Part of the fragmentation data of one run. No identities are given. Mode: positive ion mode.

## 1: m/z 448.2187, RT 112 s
# M/Z | INTENSITY
163.0392 | 100
177.0548 | 4
256.1541 | 11
301.1758 | 51
307.0816 | 5
325.0898 | 6
343.1866 | 15

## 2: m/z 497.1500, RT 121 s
# M/Z | INTENSITY
217.0752 | 10
219.0180 | 22
237.0281 | 13
259.0861 | 6
319.1065 | 54
337.1173 | 31
451.1489 | 100

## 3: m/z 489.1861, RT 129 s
# M/Z | INTENSITY
125.1075 | 44
147.0440 | 5
177.0550 | 2
365.0854 | 16
489.1846 | 100

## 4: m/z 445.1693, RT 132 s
# M/Z | INTENSITY
145.0285 | 20
163.0391 | 34
177.0549 | 100

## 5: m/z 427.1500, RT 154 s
# M/Z | INTENSITY
163.0393 | 3
177.0551 | 2
190.1047 | 2
229.0345 | 3
230.0424 | 10
261.0602 | 16
262.0685 | 4
298.7000 | 2
395.1216 | 12
427.1477 | 100

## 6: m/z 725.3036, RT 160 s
# M/Z | INTENSITY
152.0707 | 19
166.0865 | 14
172.0393 | 13
182.0813 | 41
194.0812 | 90
204.0657 | 100
212.0919 | 91
301.1181 | 14
325.1184 | 16
357.1445 | 14

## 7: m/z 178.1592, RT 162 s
# M/Z | INTENSITY
88.0217 | 9
91.0542 | 5
91.0634 | 2
119.0496 | 20
128.1347 | 2
134.1261 | 2
146.0319 | 14
152.0225 | 2
155.9060 | 2
178.1590 | 100

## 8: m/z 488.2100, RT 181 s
# M/Z | INTENSITY
145.0284 | 18
163.0390 | 42
177.0547 | 100
321.0975 | 8
339.1062 | 5

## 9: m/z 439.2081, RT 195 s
# M/Z | INTENSITY
229.0977 | 25
245.0925 | 29
271.1078 | 100
281.0917 | 22
287.1031 | 59
299.1027 | 38
300.1117 | 24
317.1131 | 30
318.1207 | 32
335.1264 | 26

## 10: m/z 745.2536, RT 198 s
# M/Z | INTENSITY
302.0973 | 18
314.0644 | 24
329.0874 | 29
542.1551 | 26
574.1785 | 100
588.1954 | 21
589.2030 | 12
597.2319 | 19
701.2425 | 27
745.2457 | 75

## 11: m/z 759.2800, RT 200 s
# M/Z | INTENSITY
174.1003 | 7
177.0542 | 41
187.1118 | 10
215.1064 | 8
233.1165 | 9
234.0739 | 100
234.1207 | 6
394.1140 | 17
426.1387 | 8
759.2822 | 7

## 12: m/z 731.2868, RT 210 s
# M/Z | INTENSITY
179.0551 | 33
234.0736 | 69
317.0901 | 8
361.0793 | 100
393.1091 | 8
653.5150 | 5
667.2356 | 9
672.6230 | 5
699.2604 | 25
731.2813 | 33

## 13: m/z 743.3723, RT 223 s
# M/Z | INTENSITY
351.1424 | 22
595.2902 | 13
639.2824 | 16
683.3407 | 100
699.2958 | 17

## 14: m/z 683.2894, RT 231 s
# M/Z | INTENSITY
112.9722 | 6
213.1102 | 24
401.1817 | 8
465.2095 | 27
479.2234 | 14
480.2322 | 25
535.2864 | 41
579.2753 | 29
639.2999 | 58
683.2886 | 100

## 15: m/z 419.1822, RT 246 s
# M/Z | INTENSITY
243.1132 | 39
267.1134 | 37
271.1070 | 20
271.1445 | 18
295.1076 | 100
299.1391 | 38
323.1028 | 57
327.1350 | 49
355.1293 | 87
387.1552 | 46

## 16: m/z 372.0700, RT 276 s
# M/Z | INTENSITY
98.9842 | 100
174.9923 | 38
251.0002 | 21
327.0091 | 6

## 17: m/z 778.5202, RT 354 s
# M/Z | INTENSITY
137.0600 | 49
184.0736 | 22
231.1740 | 10
277.1802 | 55
295.1890 | 8
331.2635 | 8
387.2902 | 8
589.4470 | 100
621.4778 | 35
666.5201 | 9

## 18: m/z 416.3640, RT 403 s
# M/Z | INTENSITY
150.0676 | 22
151.0754 | 100
152.0819 | 10
164.0834 | 5
177.0911 | 8
191.1067 | 30
416.3649 | 64

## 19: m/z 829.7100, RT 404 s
# M/Z | INTENSITY
151.0755 | 14
283.1330 | 11
284.1046 | 12
285.1122 | 29
297.1127 | 12
299.1277 | 100
301.1443 | 7
550.4032 | 16
563.4096 | 19
829.7089 | 37

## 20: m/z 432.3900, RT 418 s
# M/Z | INTENSITY
164.0836 | 17
165.0905 | 46
166.0947 | 50
167.0965 | 19
205.1218 | 4
206.1260 | 7
207.1278 | 4
432.3871 | 100

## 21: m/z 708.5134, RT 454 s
# M/Z | INTENSITY
327.0779 | 12
383.1409 | 27
439.2034 | 52
495.2660 | 100
551.3289 | 46
607.3915 | 49
663.4545 | 35

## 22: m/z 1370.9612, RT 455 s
# M/Z | INTENSITY
383.1414 | 21
439.2031 | 50
495.2656 | 100
496.2683 | 40
551.3293 | 48
552.3325 | 26
607.3909 | 32
608.3939 | 35
663.4536 | 50
664.4586 | 36

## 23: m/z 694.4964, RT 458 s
# M/Z | INTENSITY
134.0274 | 8
249.8003 | 8
383.1436 | 25
439.2026 | 42
470.4535 | 7
495.2661 | 100
551.3271 | 41
607.3898 | 55
663.4506 | 26
680.0422 | 7

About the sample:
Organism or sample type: Cucumis melo
MS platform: q-exactive
Study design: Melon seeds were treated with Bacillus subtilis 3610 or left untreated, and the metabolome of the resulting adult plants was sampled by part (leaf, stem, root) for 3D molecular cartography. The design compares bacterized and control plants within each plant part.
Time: 45 days plant
Treatment: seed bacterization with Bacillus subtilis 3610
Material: leaf
Project: Bacterized plants 2 - control and 3610
Tags: Bacillus, melon
